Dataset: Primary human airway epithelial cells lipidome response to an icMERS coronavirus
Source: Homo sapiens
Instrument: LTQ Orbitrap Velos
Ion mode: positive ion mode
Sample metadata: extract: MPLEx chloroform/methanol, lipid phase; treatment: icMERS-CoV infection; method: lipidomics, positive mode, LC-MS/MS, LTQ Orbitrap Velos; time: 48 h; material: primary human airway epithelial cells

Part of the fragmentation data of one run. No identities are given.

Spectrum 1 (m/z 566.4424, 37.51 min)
1) 207.1758 16
2) 238.1628 5
3) 265.1191 6
4) 283.2209 7
5) 295.0533 5
6) 310.2353 6
7) 315.2168 6
8) 320.3360 5
9) 325.1292 6
10) 349.3890 5
11) 366.4446 11
12) 367.3831 9
13) 369.3134 63
14) 381.1395 7
15) 420.2525 5
16) 426.2358 5
17) 431.2679 6
18) 453.3521 9
19) 454.3343 6
20) 471.3975 6
21) 481.2623 17
22) 482.0511 5
23) 489.9404 9
24) 493.4999 6
25) 503.3252 9
26) 506.4651 10
27) 507.2899 17
28) 508.3473 17
29) 509.3592 10
30) 511.3794 8
31) 513.4382 5
32) 530.3280 37
33) 531.4079 33
34) 548.4421 79
35) 549.4081 100
36) 550.3927 7

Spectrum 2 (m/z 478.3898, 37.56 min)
1) 109.0625 5
2) 151.0746 8
3) 194.2428 4
4) 234.2981 3
5) 280.2573 6
6) 289.0834 4
7) 308.1416 3
8) 310.3272 3
9) 316.1407 3
10) 333.1937 3
11) 364.3138 4
12) 370.3362 3
13) 371.1959 5
14) 385.2799 3
15) 392.4088 3
16) 393.2209 12
17) 404.3190 6
18) 405.2290 4
19) 415.3289 6
20) 417.6621 7
21) 418.3919 5
22) 419.2569 17
23) 420.2193 15
24) 431.4128 3
25) 432.4002 3
26) 434.3564 4
27) 435.2565 6
28) 436.2617 4
29) 442.4688 7
30) 443.5104 8
31) 446.3535 4
32) 460.4286 100
33) 461.3218 68
34) 462.0488 7
35) 468.7748 3
36) 469.6818 5

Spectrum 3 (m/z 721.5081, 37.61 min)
1) 106.9044 3
2) 123.0426 2
3) 146.9817 6
4) 156.8101 2
5) 171.1432 2
6) 184.0736 100
7) 185.0777 11
8) 198.1284 2
9) 200.1086 2
10) 221.2369 2
11) 234.1044 3
12) 464.2221 3
13) 500.3325 2
14) 505.1753 2
15) 508.7479 2
16) 563.7474 2
17) 575.5055 4
18) 623.4967 4
19) 673.4375 3
20) 715.2151 2

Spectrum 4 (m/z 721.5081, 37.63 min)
1) 184.0380 42
2) 335.4117 8
3) 403.4133 9
4) 439.4119 9
5) 455.0931 10
6) 461.3912 9
7) 463.1956 9
8) 475.2223 8
9) 531.3658 13
10) 561.3671 15
11) 565.2284 8
12) 571.4631 42
13) 580.4851 8
14) 591.4514 13
15) 597.5734 62
16) 598.9792 10
17) 601.5894 16
18) 605.6560 9
19) 606.6913 89
20) 623.5579 56
21) 632.5496 9
22) 636.1896 20
23) 645.4556 16
24) 647.7134 21
25) 661.6345 28
26) 663.1393 43
27) 663.8711 20
28) 665.2936 11
29) 675.4844 14
30) 677.5625 15
31) 685.3683 23
32) 687.4875 9
33) 694.6720 10
34) 703.3667 100
35) 704.4473 87
36) 705.4724 24

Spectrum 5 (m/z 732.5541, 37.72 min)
1) 184.0331 100
2) 184.9234 8
3) 394.3492 2
4) 494.4680 2
5) 547.4426 5
6) 591.5914 4
7) 645.3481 2
8) 647.2507 2
9) 672.5634 6
10) 673.8466 3
11) 674.5370 3
12) 713.9196 2
13) 714.5981 9
14) 715.5685 13

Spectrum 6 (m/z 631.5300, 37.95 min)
1) 347.3805 2
2) 365.3209 2
3) 366.3870 3
4) 431.5026 3
5) 432.3683 7
6) 433.4370 13
7) 475.5666 3
8) 476.4485 7
9) 477.5664 5
10) 488.4036 3
11) 489.5161 6
12) 502.5011 2
13) 517.5825 6
14) 518.4843 44
15) 519.4498 100
16) 520.3873 3
17) 544.5491 2
18) 545.5234 14
19) 601.5945 4
20) 613.4421 7
21) 614.4842 2
22) 616.6068 3
23) 631.5303 46

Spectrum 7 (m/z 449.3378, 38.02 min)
1) 94.9894 3
2) 109.1261 3
3) 123.1234 5
4) 151.0827 3
5) 165.1380 4
6) 193.2163 4
7) 221.0671 3
8) 225.1701 3
9) 249.0222 3
10) 277.2881 4
11) 290.2198 2
12) 300.1319 5
13) 301.2818 4
14) 321.1805 3
15) 329.3821 3
16) 331.2637 3
17) 333.1502 3
18) 343.2472 3
19) 345.3079 4
20) 347.1051 3
21) 349.2412 4
22) 351.1707 3
23) 375.4215 4
24) 389.4088 18
25) 390.4130 8
26) 391.3170 13
27) 393.2159 9
28) 405.3923 5
29) 413.3454 12
30) 417.4098 3
31) 421.2090 4
32) 431.3402 100
33) 432.1792 12
34) 433.0947 7
35) 434.1107 2
36) 447.3106 3

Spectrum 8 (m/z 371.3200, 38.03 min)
1) 111.0778 4
2) 128.9956 23
3) 146.9982 22
4) 240.0743 2
5) 241.1263 28
6) 259.1131 100
7) 260.0047 2
8) 282.9876 3
9) 315.2325 2
10) 353.3316 17
11) 355.0830 25

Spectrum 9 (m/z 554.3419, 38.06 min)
1) 117.1123 4
2) 129.0749 6
3) 207.1169 100
4) 221.0944 23
5) 233.1119 3
6) 235.1594 6
7) 311.1468 11
8) 325.2292 10
9) 415.3142 4
10) 441.3371 12
11) 494.3102 3
12) 496.5156 4
13) 519.3298 60
14) 535.8614 6
15) 536.5607 17
16) 537.5319 20

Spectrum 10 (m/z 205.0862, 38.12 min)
1) 65.0270 3
2) 107.9103 3
3) 121.1173 3
4) 128.1140 3
5) 132.8417 3
6) 139.1568 8
7) 142.9485 5
8) 144.9808 9
9) 146.9098 8
10) 149.0129 100
11) 154.8869 2
12) 159.0436 32
13) 161.0645 5
14) 163.1427 8
15) 163.8540 3
16) 171.1902 3
17) 176.2047 8
18) 184.0621 3
19) 187.1867 38
20) 197.9900 6
21) 203.2189 7

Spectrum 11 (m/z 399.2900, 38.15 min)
1) 199.0674 12
2) 207.1820 5
3) 245.2527 2
4) 255.1695 15
5) 267.1944 3
6) 269.2559 2
7) 273.2175 8
8) 287.2332 3
9) 299.1671 100
10) 300.1137 3
11) 325.3720 3
12) 339.2772 8
13) 340.3541 4
14) 341.2575 5
15) 343.2328 4
16) 353.3777 21
17) 363.4215 5
18) 380.4486 6
19) 381.3408 52
20) 382.3257 4

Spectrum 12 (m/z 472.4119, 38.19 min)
1) 204.1069 6
2) 299.2274 5
3) 300.6983 5
4) 313.2372 9
5) 318.3675 11
6) 324.1853 5
7) 328.3239 13
8) 345.3154 5
9) 353.2996 6
10) 355.2228 5
11) 356.2983 5
12) 359.2887 5
13) 360.2383 8
14) 375.2813 5
15) 387.1140 8
16) 388.2287 5
17) 395.2273 7
18) 396.0143 5
19) 398.2821 10
20) 399.3897 7
21) 411.4802 7
22) 412.3045 5
23) 413.2595 9
24) 414.2933 5
25) 416.4825 72
26) 417.3213 35
27) 426.3725 9
28) 427.3746 8
29) 429.3141 10
30) 431.2234 10
31) 436.2325 11
32) 437.3838 22
33) 442.5026 6
34) 444.3764 10
35) 454.4201 100
36) 455.3112 93

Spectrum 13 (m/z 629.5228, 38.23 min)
1) 363.2744 1
2) 364.2820 1
3) 431.3372 17
4) 461.3355 2
5) 475.3997 6
6) 487.4001 2
7) 517.3980 35
8) 543.4619 8
9) 557.4777 1
10) 614.4990 2
11) 629.5229 100

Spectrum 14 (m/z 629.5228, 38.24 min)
1) 364.2987 3
2) 431.3914 21
3) 461.3835 4
4) 475.4587 5
5) 487.4561 8
6) 517.4398 100
7) 518.4009 2
8) 543.5074 15
9) 599.6335 2

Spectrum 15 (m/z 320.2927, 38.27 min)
1) 95.1028 9
2) 111.0602 12
3) 122.0024 5
4) 123.1464 7
5) 124.0979 4
6) 130.9383 5
7) 137.0833 14
8) 149.1567 5
9) 151.1305 7
10) 155.9953 5
11) 157.2002 5
12) 169.1174 5
13) 171.0107 5
14) 172.1320 5
15) 185.0770 11
16) 192.0902 12
17) 192.9586 6
18) 203.9974 10
19) 208.9547 5
20) 210.8087 4
21) 223.9868 15
22) 227.1597 9
23) 232.1360 6
24) 259.0692 5
25) 260.3246 10
26) 261.3188 6
27) 264.3326 4
28) 267.2650 4
29) 274.1976 4
30) 283.3287 30
31) 285.2651 6
32) 290.2737 15
33) 301.2630 57
34) 302.3564 100
35) 303.2168 56
36) 318.0868 4

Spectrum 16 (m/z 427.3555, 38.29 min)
1) 110.9760 3
2) 129.0859 15
3) 151.1033 3
4) 185.0732 20
5) 203.1053 6
6) 209.1978 3
7) 233.2065 5
8) 251.2578 6
9) 263.3302 4
10) 267.1290 6
11) 269.1547 100
12) 277.2108 3
13) 287.2241 24
14) 295.1503 5
15) 297.2017 9
16) 301.0707 7
17) 309.0836 4
18) 315.2408 36
19) 323.1729 7
20) 329.3926 3
21) 339.2842 6
22) 343.1986 4
23) 349.2639 3
24) 357.1241 3
25) 367.2375 13
26) 368.3067 4
27) 369.2431 3
28) 371.3271 22
29) 381.3861 4
30) 382.3373 6
31) 383.3239 4
32) 391.2818 10
33) 395.3889 4
34) 399.4105 4
35) 409.3199 68
36) 410.3991 29

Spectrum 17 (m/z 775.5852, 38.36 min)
1) 165.0686 2
2) 184.0736 100
3) 185.0772 10
4) 212.0705 2
5) 213.9654 3
6) 227.2657 2
7) 252.9882 2
8) 333.9239 2
9) 433.4236 2
10) 478.2401 3
11) 595.3099 2
12) 713.9697 2

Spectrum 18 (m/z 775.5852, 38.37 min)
1) 184.0765 18
2) 195.1315 6
3) 339.3577 7
4) 361.2718 5
5) 371.2712 8
6) 398.1674 5
7) 399.3207 26
8) 404.3725 5
9) 435.4963 7
10) 437.3214 5
11) 461.3079 5
12) 478.2164 27
13) 479.4998 10
14) 525.8512 10
15) 587.5917 5
16) 590.6229 7
17) 599.7493 10
18) 617.6908 6
19) 626.3571 5
20) 634.5516 6
21) 651.6544 11
22) 652.7097 9
23) 655.5280 7
24) 677.7465 16
25) 687.3528 4
26) 690.3336 9
27) 715.4836 25
28) 717.1011 21
29) 728.4196 7
30) 730.7441 4
31) 731.5103 7
32) 732.4233 5
33) 739.6614 8
34) 746.6572 8
35) 757.6335 100
36) 758.6617 20

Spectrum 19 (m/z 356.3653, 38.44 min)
1) 225.1582 2
2) 252.2414 2
3) 268.0625 4
4) 269.1429 4
5) 279.2992 3
6) 283.2442 2
7) 296.3383 8
8) 298.3533 2
9) 300.1905 3
10) 301.2229 6
11) 310.3866 4
12) 313.2677 3
13) 338.3689 100
14) 339.3139 30

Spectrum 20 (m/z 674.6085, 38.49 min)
1) 184.0409 10
2) 364.3538 8
3) 377.3230 12
4) 381.4664 6
5) 513.4655 10
6) 524.1697 7
7) 531.4930 7
8) 533.6039 10
9) 552.9840 9
10) 554.4670 7
11) 555.2931 10
12) 562.6270 7
13) 576.8096 8
14) 586.5707 7
15) 587.6682 10
16) 588.9182 8
17) 589.7251 16
18) 594.3920 32
19) 595.3517 8
20) 598.5610 8
21) 605.3797 6
22) 612.4446 9
23) 614.5341 8
24) 615.6052 9
25) 616.6259 19
26) 617.5623 7
27) 618.4410 11
28) 619.5915 21
29) 628.6129 9
30) 638.8344 10
31) 639.5720 24
32) 641.5799 6
33) 656.4838 71
34) 657.4611 100
35) 666.4872 8
36) 668.4089 8

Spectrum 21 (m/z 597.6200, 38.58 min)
1) 228.2451 2
2) 298.2731 48
3) 299.2607 100
4) 300.2532 54
5) 477.2997 3
6) 535.1690 3
7) 537.5101 4
8) 538.5385 2
9) 539.3310 3
10) 579.4085 11
11) 580.4474 22
12) 581.4637 3

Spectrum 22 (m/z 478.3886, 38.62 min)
1) 181.0112 5
2) 221.9143 3
3) 290.2990 3
4) 295.1971 18
5) 299.2618 4
6) 300.3527 4
7) 310.1466 3
8) 335.3066 3
9) 337.2287 6
10) 348.3804 3
11) 356.1791 3
12) 363.1609 4
13) 371.2062 8
14) 374.4276 3
15) 381.4209 10
16) 384.4067 7
17) 391.1340 11
18) 392.9427 8
19) 399.3531 3
20) 400.4397 3
21) 403.3204 3
22) 404.3140 3
23) 415.3432 8
24) 417.2799 4
25) 418.3170 6
26) 419.3745 7
27) 420.3480 14
28) 423.2173 5
29) 433.3462 3
30) 435.3295 8
31) 442.4495 11
32) 443.4201 9
33) 446.3931 4
34) 460.3702 90
35) 461.2834 100
36) 462.1300 4

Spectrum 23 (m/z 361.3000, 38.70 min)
1) 83.1158 5
2) 84.1106 3
3) 95.1065 5
4) 96.0865 4
5) 98.1060 3
6) 105.0580 12
7) 106.0894 10
8) 107.1385 2
9) 109.0853 5
10) 111.1299 4
11) 123.0938 5
12) 124.0868 5
13) 125.1064 5
14) 137.1652 4
15) 138.1640 4
16) 151.1769 2
17) 152.1738 2
18) 166.2095 2
19) 222.2279 7
20) 239.2104 40
21) 240.2178 98
22) 241.2499 100
23) 287.0330 2
24) 315.3394 3
25) 325.2768 3
26) 343.3080 13

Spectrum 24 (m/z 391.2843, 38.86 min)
1) 71.0980 15
2) 113.0683 37
3) 148.9556 83
4) 166.9969 19
5) 259.9915 2
6) 261.0429 19
7) 275.1886 2
8) 278.2634 4
9) 279.1387 100
10) 373.2852 9

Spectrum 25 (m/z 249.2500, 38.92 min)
1) 118.0882 23
2) 132.1145 100
3) 189.0540 2
4) 231.1620 12

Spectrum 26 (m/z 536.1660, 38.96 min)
1) 117.0703 3
2) 149.0451 46
3) 167.0556 17
4) 221.0846 8
5) 223.0640 10
6) 225.0428 3
7) 239.0952 7
8) 281.0515 46
9) 299.0622 100
10) 326.9657 3
11) 341.0180 7
12) 344.9767 18
13) 355.0691 2
14) 359.0290 15
15) 415.0371 44
16) 417.8569 3
17) 476.8716 2
18) 503.1088 3

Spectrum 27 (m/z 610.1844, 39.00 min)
1) 149.0452 22
2) 150.0442 6
3) 167.0558 10
4) 221.0847 24
5) 222.0850 14
6) 225.0435 4
7) 239.0951 21
8) 240.0959 12
9) 266.9996 2
10) 281.0515 12
11) 282.0523 8
12) 285.0102 34
13) 286.0103 24
14) 299.0624 25
15) 300.0630 18
16) 344.9766 6
17) 345.9757 5
18) 355.0706 69
19) 356.0709 100
20) 400.9845 6
21) 401.9861 11
22) 415.0363 6
23) 416.0377 11
24) 418.9961 5
25) 419.9974 10
26) 490.0552 2
27) 554.3151 3

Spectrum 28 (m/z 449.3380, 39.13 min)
1) 123.0595 4
2) 133.1550 3
3) 177.2185 2
4) 205.2604 3
5) 211.1079 3
6) 283.3425 2
7) 291.0553 3
8) 295.2112 3
9) 309.2447 2
10) 317.2654 3
11) 323.3005 3
12) 329.2697 3
13) 349.3400 4
14) 361.2231 5
15) 363.8286 3
16) 365.2392 2
17) 371.1800 2
18) 373.4361 4
19) 375.4108 4
20) 377.6521 2
21) 387.2354 5
22) 389.3672 14
23) 390.3100 3
24) 391.3356 5
25) 392.1460 4
26) 393.3311 5
27) 405.3373 3
28) 406.2554 2
29) 407.2794 8
30) 413.4205 11
31) 414.3865 6
32) 419.4295 3
33) 421.3542 3
34) 431.3413 100
35) 432.3819 24
36) 433.2581 8

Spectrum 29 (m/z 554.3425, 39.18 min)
1) 117.0393 4
2) 129.0410 6
3) 207.1084 100
4) 221.1159 22
5) 233.1939 4
6) 235.1688 3
7) 311.1344 11
8) 325.1937 8
9) 415.2739 3
10) 441.3168 10
11) 494.4114 4
12) 519.2676 55
13) 535.8480 5
14) 536.4805 12
15) 537.4160 22

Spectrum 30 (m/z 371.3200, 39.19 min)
1) 111.0416 4
2) 129.0118 16
3) 147.0461 17
4) 203.1628 3
5) 227.0964 8
6) 241.1599 18
7) 255.1428 9
8) 259.1523 78
9) 283.0817 4
10) 311.2236 2
11) 313.2141 3
12) 315.2497 4
13) 325.3750 3
14) 329.0605 3
15) 353.3187 100
16) 354.2861 7
17) 355.0468 42

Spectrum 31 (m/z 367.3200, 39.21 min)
1) 97.0806 6
2) 109.0887 5
3) 111.1502 4
4) 123.0791 9
5) 125.1152 5
6) 137.1121 5
7) 149.1432 10
8) 151.0920 6
9) 153.1376 4
10) 163.1698 5
11) 165.0835 4
12) 167.1578 4
13) 177.2137 4
14) 181.1523 4
15) 191.2475 11
16) 205.1960 4
17) 213.1360 4
18) 226.2371 5
19) 227.2262 8
20) 237.1158 4
21) 251.2239 6
22) 269.2617 6
23) 283.3140 7
24) 291.2638 5
25) 296.2811 4
26) 297.2686 5
27) 307.1877 13
28) 309.2103 11
29) 310.3307 4
30) 311.2844 11
31) 321.3395 4
32) 324.7498 5
33) 331.3934 22
34) 335.3397 5
35) 349.2878 100
36) 350.3071 4

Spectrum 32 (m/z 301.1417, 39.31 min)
1) 95.0371 2
2) 97.0556 5
3) 137.1726 5
4) 143.1035 5
5) 155.1592 4
6) 161.1965 5
7) 165.1477 3
8) 171.1487 2
9) 175.0909 3
10) 182.9572 3
11) 191.1726 6
12) 199.1024 3
13) 204.1825 6
14) 213.2011 5
15) 217.2515 8
16) 223.2568 11
17) 231.2173 6
18) 239.1668 2
19) 241.2382 22
20) 242.1044 10
21) 245.2008 11
22) 253.2520 4
23) 255.2044 4
24) 259.2607 4
25) 265.1772 5
26) 268.2761 3
27) 273.1265 13
28) 283.0364 100
29) 283.8900 21
30) 284.8080 3
31) 291.6857 8

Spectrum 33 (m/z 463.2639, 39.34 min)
1) 105.0916 9
2) 117.0055 38
3) 195.0905 4
4) 199.1193 4
5) 213.0504 13
6) 225.1107 5
7) 255.1305 53
8) 269.1476 30
9) 281.2400 10
10) 297.0357 2
11) 301.1248 33
12) 302.1849 3
13) 329.2451 8
14) 351.4247 3
15) 357.2414 32
16) 359.3422 7
17) 365.2648 2
18) 385.1993 16
19) 389.3598 3
20) 403.3494 13
21) 405.2917 3
22) 407.1931 100
23) 408.1581 2
24) 427.4259 5
25) 444.6886 7
26) 445.4412 46
27) 446.2935 49
28) 447.2597 3

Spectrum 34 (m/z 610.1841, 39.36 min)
1) 149.0452 16
2) 167.0558 6
3) 221.0848 22
4) 225.0434 3
5) 239.0955 19
6) 281.0518 11
7) 285.0102 27
8) 299.0624 22
9) 344.9771 5
10) 355.0709 100
11) 400.9855 10
12) 415.0374 11
13) 418.9960 8
14) 489.0557 3

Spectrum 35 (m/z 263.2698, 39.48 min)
1) 132.1384 100
2) 146.1541 2
3) 245.2266 3

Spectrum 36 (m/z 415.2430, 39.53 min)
1) 117.1276 15
2) 119.0866 3
3) 129.1151 6
4) 131.0539 37
5) 132.0193 8
6) 167.1562 6
7) 193.1618 6
8) 207.1078 56
9) 207.8814 4
10) 219.1252 3
11) 221.1707 4
12) 233.0984 7
13) 267.2889 3
14) 279.3409 3
15) 283.1912 3
16) 284.3475 15
17) 285.2568 11
18) 295.2644 5
19) 302.3183 4
20) 309.1698 4
21) 310.3138 38
22) 311.2466 100
23) 327.2467 4
24) 329.9846 3
25) 337.2896 38
26) 355.2740 5
27) 357.2616 6
28) 359.3053 5
29) 369.4013 3
30) 371.1900 3
31) 373.3486 3
32) 379.3296 3
33) 380.2626 3
34) 387.4567 3
35) 397.3966 34
36) 398.2733 11

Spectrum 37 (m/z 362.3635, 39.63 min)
1) 99.0441 66
2) 106.9016 62
3) 109.1013 100
4) 213.8487 51
5) 272.7193 45
6) 280.0009 47
7) 281.2992 52

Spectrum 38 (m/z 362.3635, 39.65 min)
1) 101.1374 4
2) 139.1855 3
3) 173.1206 5
4) 181.1149 3
5) 187.1745 3
6) 189.1671 3
7) 192.9164 3
8) 215.1953 3
9) 217.2393 3
10) 229.0248 5
11) 239.2972 4
12) 241.2108 9
13) 245.1268 3
14) 251.2253 4
15) 257.2388 4
16) 260.2159 7
17) 263.2389 3
18) 271.3072 3
19) 277.0515 7
20) 278.2667 4
21) 285.1626 7
22) 287.3592 3
23) 289.2738 4
24) 298.3318 3
25) 301.2817 5
26) 302.2738 12
27) 303.2410 5
28) 304.3344 4
29) 307.1957 12
30) 320.2720 12
31) 326.3167 5
32) 327.1720 11
33) 335.2871 4
34) 344.3050 40
35) 345.3432 100
36) 354.0024 3

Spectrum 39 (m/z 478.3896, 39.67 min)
1) 300.3752 100
2) 301.2849 5
3) 337.3738 3
4) 359.2436 3
5) 391.4429 3
6) 418.1718 4
7) 419.2988 4
8) 422.3821 3
9) 432.3815 5
10) 435.6814 3
11) 442.3964 5
12) 443.3613 3
13) 460.4237 54
14) 461.4437 39

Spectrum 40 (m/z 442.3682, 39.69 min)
1) 131.1281 3
2) 313.2587 29
3) 329.2428 3
4) 330.2527 6
5) 357.2718 6
6) 367.1324 2
7) 368.6515 29
8) 369.3173 100
9) 382.3452 5
10) 383.3762 5
11) 424.5120 24
12) 425.3757 16
